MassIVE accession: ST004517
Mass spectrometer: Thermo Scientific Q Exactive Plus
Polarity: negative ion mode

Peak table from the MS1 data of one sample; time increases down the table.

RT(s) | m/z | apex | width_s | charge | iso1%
40 | 958.8779 | 2.1e5 | 3 | - | -
40 | 156.9630 | 2.0e5 | 5 | - | -
40 | 540.8994 | 2.0e5 | 3 | - | -
40 | 787.3941 | 2.0e5 | 3 | 2 | 107
40 | 845.4097 | 2.0e5 | 3 | - | -
40 | 909.3925 | 1.9e5 | 3 | - | -
40 | 560.9090 | 1.9e5 | 3 | - | -
40 | 700.8842 | 1.8e5 | 6 | - | -
40 | 426.9188 | 1.8e5 | 3 | - | -
40 | 674.8904 | 1.5e5 | 3 | - | -
40 | 780.8839 | 1.5e5 | 3 | - | -
40 | 917.8816 | 1.4e5 | 3 | - | -
40 | 967.8659 | 1.3e5 | 3 | 2 | 104
40 | 911.3909 | 1.3e5 | 3 | - | -
40 | 541.9012 | 1.2e5 | 3 | - | -
40 | 816.8885 | 1.1e5 | 3 | - | -
40 | 542.8977 | 1.1e5 | 3 | - | -
41 | 630.8775 | 1.1e6 | 2 | - | -
41 | 746.8571 | 1.0e6 | 2 | 1 | 45
41 | 602.8829 | 9.5e5 | 2 | 1 | 57
41 | 632.8761 | 8.8e5 | 2 | 1 | 56
41 | 304.9146 | 8.2e5 | 3 | - | -
41 | 745.8592 | 7.7e5 | 2 | - | -
41 | 744.8582 | 7.5e5 | 5 | - | -
41 | 631.8784 | 7.3e5 | 3 | - | -
41 | 488.9024 | 6.4e5 | 3 | 1 | 49
41 | 146.9613 | 6.3e5 | 4 | - | -
41 | 738.8696 | 6.3e5 | 2 | 2 | 66
41 | 131.9845 | 6.0e5 | 6 | - | -
41 | 520.8916 | 5.7e5 | 2 | - | -
41 | 406.9095 | 4.9e5 | 3 | - | -
41 | 312.9033 | 4.4e5 | 4 | - | -
41 | 760.8578 | 4.1e5 | 2 | - | -
41 | 681.3791 | 4.0e5 | 2 | 2 | 82
41 | 761.8588 | 3.6e5 | 3 | - | -
41 | 859.8888 | 3.6e5 | 2 | - | -
41 | 618.8604 | 3.5e5 | 2 | 1 | 44
41 | 762.8563 | 3.5e5 | 3 | - | -
41 | 746.3585 | 3.4e5 | 2 | - | -
41 | 646.8547 | 3.3e5 | 3 | - | -
41 | 974.8570 | 3.1e5 | 2 | 1 | 98
41 | 803.8712 | 3.1e5 | 2 | - | -
41 | 688.8675 | 3.1e5 | 2 | 2 | 102
41 | 292.9297 | 3.1e5 | 3 | - | -
41 | 558.9099 | 3.0e5 | 3 | - | -
41 | 102.9887 | 3.0e5 | 6 | - | -
41 | 802.8715 | 3.0e5 | 2 | - | -
41 | 747.3577 | 2.6e5 | 3 | - | -
41 | 178.9491 | 2.6e5 | 3 | - | -
41 | 748.8780 | 2.5e5 | 3 | 1 | 57
41 | 876.8666 | 2.5e5 | 3 | - | -
41 | 737.3697 | 2.5e5 | 2 | 2 | 119
41 | 745.3593 | 2.4e5 | 2 | - | -
41 | 680.3801 | 2.3e5 | 3 | 2 | 122
41 | 284.9083 | 2.1e5 | 4 | - | -
41 | 918.8808 | 2.1e5 | 2 | - | -
41 | 973.8579 | 1.8e5 | 3 | - | -
41 | 428.8804 | 1.8e5 | 2 | - | -
41 | 874.8663 | 1.8e5 | 2 | - | -
41 | 270.9436 | 1.8e5 | 2 | - | -
41 | 305.9268 | 1.6e5 | 3 | - | -
41 | 1024.3601 | 1.6e5 | 2 | - | -
41 | 718.8623 | 1.6e5 | 3 | - | -
41 | 1088.8192 | 1.5e5 | 3 | - | -
41 | 274.9411 | 1.5e5 | 4 | - | -
41 | 972.8544 | 1.3e5 | 2 | - | -
41 | 311.9699 | 1.3e5 | 4 | - | -
41 | 162.9804 | 1.2e5 | 4 | - | -
41 | 782.8828 | 9.7e4 | 3 | - | -
41 | 198.9227 | 9.4e4 | 4 | - | -
41 | 154.9330 | 1.1e5 | 4 | - | -
41 | 118.9662 | 9.5e4 | 4 | - | -
41 | 292.9474 | 9.4e4 | 5 | - | -
42 | 175.9688 | 1.0e6 | 6 | - | -
42 | 161.0932 | 9.4e5 | 2 | - | -
42 | 225.0995 | 4.2e5 | 4 | - | -
42 | 202.1200 | 3.5e5 | 3 | - | -
42 | 274.1411 | 2.5e5 | 2 | - | -
42 | 340.9465 | 2.4e5 | 4 | - | -
43 | 391.1128 | 1.1e6 | 3 | - | -
44 | 248.9605 | 3.1e5 | 4 | - | -
44 | 241.0924 | 3.0e5 | 4 | - | -
44 | 716.8574 | 1.9e5 | 5 | - | -
44 | 566.9026 | 1.5e5 | 5 | - | -
45 | 317.1468 | 7.0e5 | 5 | - | -
45 | 203.1039 | 4.7e5 | 4 | - | -
45 | 198.9450 | 3.4e5 | 3 | - | -
45 | 341.0270 | 3.0e5 | 3 | - | -
45 | 284.1253 | 9.3e5 | 3 | - | -
45 | 222.0984 | 6.4e5 | 2 | - | -
45 | 217.1195 | 3.2e5 | 2 | - | -
45 | 287.1361 | 2.7e5 | 3 | - | -
45 | 239.0166 | 2.2e5 | 5 | - | -
45 | 255.0755 | 1.5e5 | 3 | - | -
46 | 127.0513 | 7.9e5 | 2 | - | -
46 | 303.1199 | 7.6e5 | 8 | - | -
46 | 202.0126 | 7.2e5 | 4 | - | -
46 | 268.1042 | 6.8e5 | 4 | - | -
46 | 202.0835 | 5.6e5 | 3 | - | -
46 | 194.0671 | 4.5e5 | 5 | - | -
46 | 191.9950 | 4.5e5 | 3 | - | -
46 | 114.0196 | 4.2e5 | 7 | - | -
46 | 167.9973 | 3.8e5 | 5 | - | -
46 | 161.0568 | 3.5e5 | 3 | - | -
46 | 321.1304 | 3.0e5 | 5 | - | -
46 | 157.0618 | 2.9e5 | 3 | - | -
46 | 192.0517 | 1.8e5 | 7 | - | -
47 | 205.0831 | 1.1e6 | 3 | - | -
47 | 204.0046 | 1.1e6 | 2 | - | -
47 | 273.9558 | 1.1e6 | 3 | - | -
47 | 259.9310 | 7.5e5 | 3 | - | -
47 | 250.0934 | 6.7e5 | 5 | - | -
47 | 232.0938 | 5.8e5 | 4 | - | -
47 | 328.1252 | 5.0e5 | 3 | - | -
47 | 312.0938 | 5.0e5 | 3 | - | -
47 | 102.9568 | 4.5e5 | 4 | - | -
47 | 206.0670 | 4.1e5 | 8 | - | -
47 | 701.1910 | 3.2e5 | 3 | - | -
47 | 186.0520 | 3.0e5 | 5 | - | -
47 | 211.0831 | 2.4e5 | 6 | - | -
48 | 488.1621 | 1.1e6 | 3 | - | -
48 | 305.0646 | 1.0e6 | 3 | - | -
48 | 227.1152 | 1.0e6 | 3 | - | -
48 | 182.9969 | 9.7e5 | 3 | - | -
48 | 277.0330 | 9.3e5 | 2 | - | -
48 | 167.0131 | 9.1e5 | 2 | - | -
48 | 539.1383 | 8.3e5 | 4 | - | -
48 | 331.0549 | 8.2e5 | 3 | - | -
48 | 88.9880 | 8.2e5 | 4 | - | -
48 | 87.0082 | 7.9e5 | 3 | - | -
48 | 286.0603 | 7.8e5 | 3 | - | -
48 | 199.9694 | 7.6e5 | 2 | - | -
48 | 353.1569 | 7.5e5 | 2 | - | -
48 | 280.1037 | 7.0e5 | 6 | - | -
48 | 168.9813 | 6.0e5 | 5 | - | -
48 | 243.0182 | 5.8e5 | 6 | - | -
48 | 260.0888 | 5.7e5 | 6 | - | -
48 | 184.9179 | 5.7e5 | 3 | - | -
48 | 258.0383 | 5.6e5 | 3 | - | -
48 | 266.9680 | 5.4e5 | 3 | - | -
48 | 257.0551 | 5.4e5 | 3 | - | -
48 | 246.1096 | 5.1e5 | 2 | - | -
48 | 503.1619 | 4.5e5 | 6 | - | -
48 | 120.9277 | 4.4e5 | 5 | - | -
48 | 317.0645 | 4.2e5 | 5 | - | -
48 | 294.0834 | 4.2e5 | 8 | - | -
48 | 164.0387 | 4.0e5 | 4 | - | -
48 | 234.0258 | 4.0e5 | 3 | - | -
48 | 282.0654 | 3.9e5 | 4 | - | -
48 | 184.0016 | 3.1e5 | 3 | - | -
48 | 752.2679 | 3.1e5 | 5 | - | -
48 | 162.0772 | 2.9e5 | 3 | - | -
48 | 202.8922 | 2.2e5 | 2 | - | -
48 | 333.0596 | 1.8e5 | 6 | - | -
48 | 222.0622 | 1.7e5 | 5 | - | -
48 | 590.1937 | 8.4e5 | 3 | - | -
48 | 173.0568 | 7.9e5 | 7 | - | -
48 | 416.1411 | 6.8e5 | 3 | - | -
48 | 347.0751 | 6.6e5 | 5 | - | -
48 | 264.0725 | 5.6e5 | 3 | - | -
48 | 369.1515 | 5.1e5 | 3 | - | -
48 | 501.1460 | 5.0e5 | 7 | - | -
48 | 287.0539 | 4.5e5 | 5 | - | -
48 | 318.1308 | 4.5e5 | 6 | - | -
48 | 474.1463 | 4.5e5 | 3 | - | -
48 | 290.0995 | 4.3e5 | 3 | - | -
48 | 230.0072 | 4.0e5 | 4 | - | -
48 | 278.0881 | 3.9e5 | 5 | - | -
48 | 628.1757 | 2.3e5 | 3 | - | -
48 | 480.1025 | 2.1e5 | 4 | - | -
49 | 341.1091 | 1.1e6 | 5 | - | -
49 | 131.0350 | 1.0e6 | 6 | - | -
49 | 318.0501 | 9.8e5 | 4 | - | -
49 | 327.0935 | 8.1e5 | 5 | - | -
49 | 507.1498 | 8.0e5 | 3 | - | -
49 | 549.1670 | 7.2e5 | 4 | - | -
49 | 140.9864 | 7.0e5 | 3 | - | -
49 | 176.0024 | 6.8e5 | 2 | - | -
49 | 420.1090 | 6.6e5 | 3 | - | -
49 | 429.1253 | 5.8e5 | 4 | - | -
49 | 289.0689 | 5.0e5 | 5 | - | -
49 | 187.0193 | 4.5e5 | 5 | - | -
49 | 711.2197 | 3.9e5 | 2 | - | -
49 | 359.1201 | 3.4e5 | 5 | - | -
49 | 97.4394 | 3.0e5 | 5 | - | -
49 | 517.1409 | 3.0e5 | 5 | - | -
49 | 152.9863 | 2.7e5 | 4 | - | -
49 | 361.0904 | 2.3e5 | 4 | - | -
49 | 349.0906 | 1.9e5 | 4 | - | -
50 | 430.1570 | 1.0e6 | 3 | - | -
50 | 469.1676 | 8.8e5 | 3 | - | -
50 | 299.0984 | 7.2e5 | 6 | - | -
50 | 459.1378 | 7.2e5 | 3 | - | -
50 | 244.0939 | 6.8e5 | 4 | - | -
50 | 359.0750 | 6.1e5 | 4 | - | -
50 | 311.0987 | 6.1e5 | 4 | - | -
50 | 297.0832 | 5.0e5 | 5 | - | -
50 | 252.0550 | 4.0e5 | 4 | - | -
50 | 458.1518 | 3.8e5 | 4 | - | -
50 | 305.1356 | 3.8e5 | 4 | - | -
50 | 396.1148 | 3.6e5 | 5 | - | -
50 | 337.0783 | 3.6e5 | 4 | - | -
50 | 519.1572 | 2.8e5 | 3 | - | -
50 | 221.0304 | 2.7e5 | 5 | - | -
50 | 805.2486 | 2.4e5 | 4 | - | -
50 | 305.0992 | 1.9e5 | 7 | - | -
50 | 303.0489 | 1.6e5 | 10 | - | -
51 | 354.1044 | 1.1e6 | 5 | - | -
51 | 382.1358 | 9.9e5 | 4 | - | -
51 | 261.0729 | 9.7e5 | 4 | - | -
51 | 228.0991 | 9.6e5 | 3 | - | -
51 | 201.0882 | 9.2e5 | 5 | - | -
51 | 323.0986 | 8.9e5 | 3 | - | -
51 | 219.0511 | 8.3e5 | 5 | - | -
51 | 158.0459 | 7.9e5 | 7 | - | -
51 | 196.0287 | 7.8e5 | 6 | - | -
51 | 85.0294 | 7.5e5 | 6 | - | -
51 | 217.1196 | 7.4e5 | 2 | - | -
51 | 483.1344 | 7.4e5 | 2 | - | -
51 | 339.0935 | 7.1e5 | 5 | - | -
51 | 190.0359 | 6.8e5 | 6 | - | -
51 | 319.1148 | 6.7e5 | 4 | - | -
51 | 189.0517 | 6.7e5 | 6 | - | -
51 | 224.0235 | 6.1e5 | 3 | - | -
51 | 309.0830 | 5.6e5 | 5 | - | -
51 | 275.1250 | 5.5e5 | 3 | - | -
51 | 304.1153 | 5.4e5 | 3 | - | -
51 | 378.1045 | 5.4e5 | 5 | - | -
51 | 242.0784 | 5.4e5 | 2 | - | -
51 | 194.9970 | 5.3e5 | 2 | - | -
51 | 355.1249 | 5.2e5 | 3 | - | -
51 | 281.0879 | 5.0e5 | 5 | - | -
51 | 340.1249 | 5.0e5 | 5 | - | -
51 | 395.1305 | 4.9e5 | 5 | - | -
51 | 171.0777 | 4.9e5 | 4 | - | -
51 | 329.1094 | 4.8e5 | 5 | - | -
51 | 249.0619 | 4.8e5 | 5 | - | -
51 | 228.0628 | 4.6e5 | 4 | - | -
51 | 325.0778 | 4.1e5 | 5 | - | -
51 | 515.1254 | 4.0e5 | 3 | - | -
51 | 470.1513 | 4.0e5 | 4 | - | -
51 | 185.0568 | 4.0e5 | 7 | - | -
51 | 265.0566 | 3.9e5 | 5 | - | -
51 | 385.0994 | 3.9e5 | 3 | - | -
51 | 272.0890 | 3.8e5 | 4 | - | -
51 | 288.1202 | 3.8e5 | 4 | - | -
51 | 401.1304 | 3.8e5 | 6 | - | -
51 | 343.1250 | 3.7e5 | 4 | - | -
51 | 325.1145 | 3.6e5 | 3 | - | -
51 | 255.0722 | 3.6e5 | 5 | - | -
51 | 215.0674 | 3.4e5 | 7 | - | -
51 | 399.1161 | 3.4e5 | 7 | - | -
51 | 114.0559 | 3.4e5 | 3 | - | -
51 | 365.1203 | 3.3e5 | 6 | - | -
51 | 414.1616 | 3.3e5 | 6 | - | -
51 | 248.0777 | 2.8e5 | 6 | - | -
51 | 442.1564 | 2.6e5 | 7 | - | -
51 | 544.1885 | 2.2e5 | 4 | - | -
51 | 283.0670 | 1.9e5 | 8 | - | -
51 | 172.0617 | 1.1e6 | 6 | - | -
51 | 145.0143 | 9.8e5 | 4 | - | -
51 | 229.0830 | 8.6e5 | 4 | - | -
51 | 223.0284 | 7.9e5 | 2 | - | -
51 | 472.1674 | 7.1e5 | 5 | - | -
51 | 227.0672 | 7.1e5 | 4 | - | -
51 | 431.1408 | 6.1e5 | 5 | - | -
51 | 302.1358 | 5.8e5 | 6 | - | -
51 | 157.0137 | 5.0e5 | 3 | - | -
51 | 349.1255 | 4.6e5 | 5 | - | -
51 | 144.0666 | 3.6e5 | 8 | - | -
51 | 306.0833 | 3.4e5 | 2 | - | -
51 | 289.1042 | 3.1e5 | 4 | - | -
51 | 409.1466 | 2.9e5 | 5 | - | -
51 | 335.0635 | 2.8e5 | 5 | - | -
51 | 170.0459 | 2.7e5 | 10 | - | -
51 | 181.0369 | 2.7e5 | 5 | - | -
51 | 162.0489 | 2.1e5 | 11 | - | -
52 | 357.0764 | 1.1e6 | 5 | 1 | 17
52 | 292.1403 | 4.7e5 | 5 | - | -
52 | 185.0456 | 4.1e5 | 5 | - | -
53 | 162.9570 | 7.2e5 | 3 | - | -
53 | 195.0433 | 4.0e5 | 3 | - | -
53 | 251.9952 | 2.7e5 | 4 | - | -
53 | 513.1939 | 2.5e5 | 5 | - | -
53 | 283.1037 | 1.7e5 | 9 | - | -
53 | 330.0597 | 1.5e5 | 5 | - | -
53 | 154.0622 | 1.3e5 | 5 | - | -
54 | 157.0144 | 1.0e6 | 4 | - | -
54 | 187.0418 | 6.6e5 | 3 | - | -
54 | 159.0299 | 6.2e5 | 8 | - | -
54 | 247.0309 | 6.1e5 | 4 | - | -
54 | 265.0929 | 5.3e5 | 4 | - | -
54 | 354.1407 | 5.2e5 | 3 | - | -
54 | 413.1304 | 5.1e5 | 5 | - | -
54 | 253.0930 | 4.4e5 | 5 | - | -
54 | 317.1718 | 4.1e5 | 5 | - | -
54 | 489.1825 | 3.4e5 | 5 | - | -
54 | 313.1142 | 2.9e5 | 5 | - | -
54 | 274.0335 | 2.6e5 | 4 | - | -
54 | 97.4394 | 2.4e5 | 4 | - | -
54 | 308.0543 | 2.1e5 | 5 | - | -
54 | 261.0383 | 1.4e5 | 4 | - | -
54 | 335.0387 | 1.2e5 | 6 | - | -
54 | 200.0565 | 8.8e5 | 4 | - | -
54 | 179.0020 | 8.1e5 | 4 | - | -
54 | 142.0509 | 6.4e5 | 8 | - | -
54 | 194.0493 | 5.3e5 | 5 | - | -
54 | 291.0572 | 4.8e5 | 3 | - | -
54 | 277.1193 | 3.8e5 | 6 | - | -
54 | 316.1514 | 3.2e5 | 8 | - | -
54 | 277.0591 | 2.6e5 | 7 | - | -
54 | 215.1400 | 2.1e5 | 4 | - | -
54 | 214.0722 | 2.0e5 | 5 | - | -
54 | 208.0614 | 1.9e5 | 5 | - | -
54 | 231.9675 | 1.8e5 | 4 | - | -
54 | 344.9993 | 1.8e5 | 5 | - | -
54 | 94.0298 | 1.5e5 | 7 | - | -
54 | 187.0015 | 1.2e5 | 6 | - | -
54 | 235.0282 | 1.1e5 | 7 | - | -
55 | 187.0249 | 8.4e5 | 3 | - | -
55 | 315.1450 | 7.2e5 | 5 | - | -
55 | 147.0663 | 6.6e5 | 5 | - | -
55 | 185.0093 | 4.6e5 | 5 | - | -
55 | 186.0773 | 3.4e5 | 5 | - | -
55 | 230.0128 | 3.1e5 | 3 | - | -
55 | 241.0832 | 3.1e5 | 8 | - | -
55 | 275.0176 | 3.0e5 | 8 | - | -
55 | 147.0359 | 2.0e5 | 4 | - | -
55 | 288.1564 | 1.5e5 | 5 | - | -
55 | 279.9899 | 1.2e5 | 5 | - | -
55 | 202.1085 | 1.1e5 | 5 | - | -
55 | 305.0280 | 1.0e5 | 5 | - | -
56 | 188.0929 | 7.2e5 | 6 | - | -
56 | 229.0329 | 6.0e5 | 5 | - | -
56 | 157.0506 | 6.0e5 | 8 | - | -
56 | 89.0287 | 5.0e5 | 7 | - | -
56 | 138.0196 | 4.3e5 | 6 | - | -
56 | 303.0121 | 3.6e5 | 4 | - | -
56 | 122.0247 | 3.1e5 | 10 | - | -
56 | 302.0282 | 2.4e5 | 5 | - | -
56 | 261.0076 | 2.4e5 | 9 | - | -
56 | 190.9520 | 2.1e5 | 4 | - | -
56 | 229.0205 | 1.9e5 | 5 | - | -
56 | 433.0444 | 1.7e5 | 5 | - | -
56 | 204.0337 | 1.3e5 | 6 | - | -
56 | 140.0353 | 1.1e5 | 5 | - | -
57 | 277.0864 | 8.2e5 | 8 | - | -
57 | 287.0886 | 6.1e5 | 9 | 1 | 12
57 | 211.0725 | 4.3e5 | 5 | - | -
57 | 125.0356 | 4.1e5 | 6 | - | -
57 | 257.0281 | 3.4e5 | 5 | - | -
57 | 359.1098 | 2.6e5 | 5 | - | -
57 | 472.1570 | 2.3e5 | 6 | - | -
57 | 243.0510 | 1.7e5 | 6 | - | -
57 | 288.9968 | 1.6e5 | 4 | - | -
57 | 197.0455 | 1.5e5 | 8 | - | -
57 | 258.1460 | 1.5e5 | 7 | - | -
57 | 389.0726 | 1.2e5 | 6 | - | -
57 | 200.9810 | 1.2e5 | 4 | - | -
57 | 242.0672 | 9.7e4 | 7 | - | -
58 | 183.0299 | 7.5e5 | 10 | 1 | 11
58 | 184.0616 | 2.8e5 | 6 | - | -
58 | 135.0452 | 2.4e5 | 8 | - | -
58 | 223.0647 | 1.4e5 | 7 | - | -
58 | 173.0819 | 6.7e5 | 10 | - | -
58 | 117.0155 | 3.9e5 | 5 | - | -
58 | 160.0074 | 1.1e5 | 7 | - | -
59 | 153.0322 | 1.8e5 | 7 | - | -
59 | 217.9709 | 1.3e5 | 8 | - | -
59 | 179.0385 | 1.1e5 | 7 | - | -
60 | 326.1247 | 1.2e5 | 8 | - | -
61 | 171.0664 | 1.0e5 | 7 | - | -
61 | 167.0350 | 1.3e5 | 7 | - | -
62 | 164.0718 | 7.9e5 | 7 | 1 | 10
62 | 196.9572 | 1.1e5 | 18 | - | -
64 | 128.9596 | 4.5e5 | 11 | - | -
65 | 158.9786 | 3.9e5 | 4 | 1 | 11
67 | 146.9387 | 1.1e5 | 14 | - | -
68 | 198.9365 | 3.7e5 | 14 | - | -
68 | 190.9286 | 1.9e5 | 14 | - | -
70 | 146.9660 | 1.7e5 | 10 | - | -
72 | 88.9882 | 9.8e5 | 3 | - | -
72 | 235.9262 | 2.5e5 | 9 | - | -
73 | 231.9318 | 1.4e5 | 15 | - | -
73 | 207.9313 | 2.4e5 | 11 | - | -
74 | 115.0036 | 2.6e5 | 7 | 1 | 5
75 | 364.0730 | 1.4e5 | 2 | - | -
75 | 469.1674 | 1.1e5 | 1 | - | -
76 | 265.0929 | 3.4e5 | 3 | - | -
76 | 321.0828 | 2.3e5 | 3 | - | -
76 | 591.1771 | 1.2e5 | 3 | - | -
76 | 357.1047 | 1.1e5 | 4 | - | -
76 | 419.1304 | 1.1e6 | 2 | - | -
76 | 103.0400 | 1.1e6 | 3 | - | -
76 | 292.1038 | 9.9e5 | 3 | - | -
76 | 454.1562 | 9.8e5 | 2 | - | -
76 | 138.0196 | 9.5e5 | 3 | - | -
76 | 243.0621 | 9.4e5 | 3 | - | -
76 | 234.0618 | 9.3e5 | 3 | - | -
76 | 148.0437 | 9.2e5 | 5 | - | -
